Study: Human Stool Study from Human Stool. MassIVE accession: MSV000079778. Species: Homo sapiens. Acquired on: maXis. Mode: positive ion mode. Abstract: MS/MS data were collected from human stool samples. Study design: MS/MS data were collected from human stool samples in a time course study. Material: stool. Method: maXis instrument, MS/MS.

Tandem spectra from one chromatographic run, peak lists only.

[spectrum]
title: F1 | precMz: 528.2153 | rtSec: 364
mz;rel_int [%]
528.219;35
510.199;9
470.194;6
469.194;14
468.194;47
450.179;9
408.171;12
405.128;6
404.135;18
403.131;46
402.118;5
401.113;7
385.121;26
372.141;5
345.111;14
344.113;15
343.110;58
331.158;6
326.099;8
325.102;11
312.076;5
293.180;6
283.090;10
250.086;4
238.053;19
235.105;4
231.151;5
181.107;5
180.101;29
168.099;10
167.088;24
166.086;100
164.069;8
148.076;8
126.090;12
122.094;5

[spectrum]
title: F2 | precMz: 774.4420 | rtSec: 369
mz;rel_int [%]
774.441;100
772.420;3
772.374;3
651.365;6
650.363;30
649.467;3
649.355;49
595.332;3
490.350;3
484.271;3
484.176;3
483.270;8
482.265;21
471.259;3
470.267;8
466.209;3
361.142;5
359.191;3
358.181;13
357.178;65
346.173;4
345.178;8
307.196;3
305.183;3
303.169;4
294.177;3
293.186;3
293.115;3
209.124;3
181.104;4
180.101;31
169.105;3
168.101;3
155.066;4
136.073;4
126.094;3

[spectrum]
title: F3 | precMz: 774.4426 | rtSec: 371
mz;rel_int [%]
774.442;100
772.419;10
772.327;10
772.319;13
652.362;11
650.346;19
649.359;94
648.339;13
624.203;9
595.354;18
484.107;9
483.251;10
482.321;9
482.265;15
470.260;11
466.260;11
431.157;13
358.185;30
357.178;62
353.190;9
345.177;11
314.147;10
305.184;15
303.169;18
299.183;9
296.136;12
293.188;26
230.093;9
197.113;12
181.101;16
180.101;76
173.084;10
166.092;9
155.066;11
148.082;9
110.072;11

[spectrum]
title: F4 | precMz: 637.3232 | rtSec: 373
mz;rel_int [%]
635.336;6
635.325;5
513.241;5
512.225;6
469.256;6
468.247;10
348.162;14
347.159;39
345.148;8
344.171;26
343.165;20
332.169;6
331.160;6
315.166;5
305.183;5
304.173;6
303.169;22
303.100;7
301.175;5
293.185;10
291.170;11
285.109;5
275.173;9
273.157;5
271.135;6
257.160;5
210.116;5
194.112;5
181.103;32
180.101;100
168.101;22
168.065;8
166.085;9
164.068;6
150.091;9
134.091;5

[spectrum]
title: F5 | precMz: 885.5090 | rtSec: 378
mz;rel_int [%]
885.507;100
883.497;39
882.476;9
881.462;5
762.448;5
761.438;15
760.423;29
759.411;9
758.402;12
653.322;4
635.328;4
634.327;7
633.318;4
595.333;9
594.340;12
593.328;20
592.322;11
591.312;20
590.301;5
589.306;6
549.348;4
470.255;6
469.249;14
468.249;30
467.243;7
466.234;10
456.235;6
348.123;4
345.167;4
344.164;14
343.165;26
330.160;5
305.185;4
303.163;7
293.184;5
180.101;29

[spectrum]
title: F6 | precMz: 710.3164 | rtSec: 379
mz;rel_int [%]
708.445;8
595.343;9
586.222;6
585.243;10
549.198;5
548.178;6
466.145;6
465.220;11
465.152;9
464.151;39
421.154;5
420.134;8
419.133;6
418.142;17
405.217;15
404.217;37
359.103;6
306.189;5
305.185;18
295.075;11
287.141;9
285.046;9
279.129;6
261.189;7
260.180;9
259.217;6
259.180;19
213.077;7
212.073;10
209.089;20
181.104;12
180.101;100
168.101;10
159.099;6
152.073;6
136.110;18

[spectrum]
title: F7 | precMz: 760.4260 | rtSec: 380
mz;rel_int [%]
760.429;19
758.410;3
635.349;2
471.233;2
470.255;3
469.251;8
468.248;30
466.225;2
457.253;3
456.249;3
346.160;2
345.167;3
344.167;25
343.164;100
331.161;2
303.175;3
180.100;10
133.084;2

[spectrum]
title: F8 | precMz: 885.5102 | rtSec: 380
mz;rel_int [%]
885.511;100
883.490;21
882.482;4
762.437;4
761.425;14
760.422;28
759.413;5
758.417;4
635.345;5
633.328;4
595.339;8
594.332;18
593.328;36
592.329;4
591.316;8
590.316;3
581.332;6
580.311;3
579.329;4
470.259;6
469.251;8
468.248;51
467.238;4
466.232;7
457.257;4
456.249;9
454.234;3
408.223;3
345.162;3
344.168;11
343.164;30
305.185;3
293.189;5
181.103;7
180.101;17
155.071;3

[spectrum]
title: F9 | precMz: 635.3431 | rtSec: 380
mz;rel_int [%]
635.343;9
633.368;2
633.321;2
633.258;2
470.261;6
347.159;49
345.177;4
345.060;4
344.168;4
343.159;11
333.169;2
332.163;3
331.163;23
329.149;4
328.130;2
327.166;3
315.169;8
305.184;6
300.188;3
293.181;2
275.171;2
262.125;2
202.082;13
180.101;100
173.129;2
168.068;5
166.084;3
164.067;4
150.089;2
148.066;2
138.090;2

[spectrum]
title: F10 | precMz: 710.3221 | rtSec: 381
mz;rel_int [%]
708.281;9
681.266;8
587.298;10
585.298;9
585.247;10
583.295;9
565.287;8
471.264;9
464.147;11
420.135;10
419.136;35
418.144;70
407.241;8
406.208;10
404.220;14
401.122;15
383.115;18
356.136;8
355.121;9
343.164;12
305.182;17
299.131;8
293.185;16
287.138;14
283.088;8
259.177;19
245.042;7
242.101;7
209.085;8
204.062;8
182.085;11
181.103;20
180.100;100
168.102;11
136.113;9
132.010;10

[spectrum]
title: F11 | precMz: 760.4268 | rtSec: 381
mz;rel_int [%]
760.428;25
472.251;7
470.252;2
469.250;10
468.247;29
456.249;4
345.169;4
344.167;21
343.164;100
180.099;5

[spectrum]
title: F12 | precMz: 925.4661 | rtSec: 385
mz;rel_int [%]
633.289;10
622.290;4
621.292;12
615.280;5
603.269;5
596.361;4
595.343;6
590.302;15
589.293;25
577.302;6
496.201;6
484.208;9
479.184;6
478.194;6
466.194;5
455.246;4
453.222;10
452.211;15
443.271;14
442.266;36
436.216;4
317.187;4
313.151;10
312.140;9
311.138;19
307.162;5
306.189;6
305.183;25
289.154;4
283.140;8
181.103;9
180.100;100
168.104;4
166.087;5
150.090;6
138.090;9
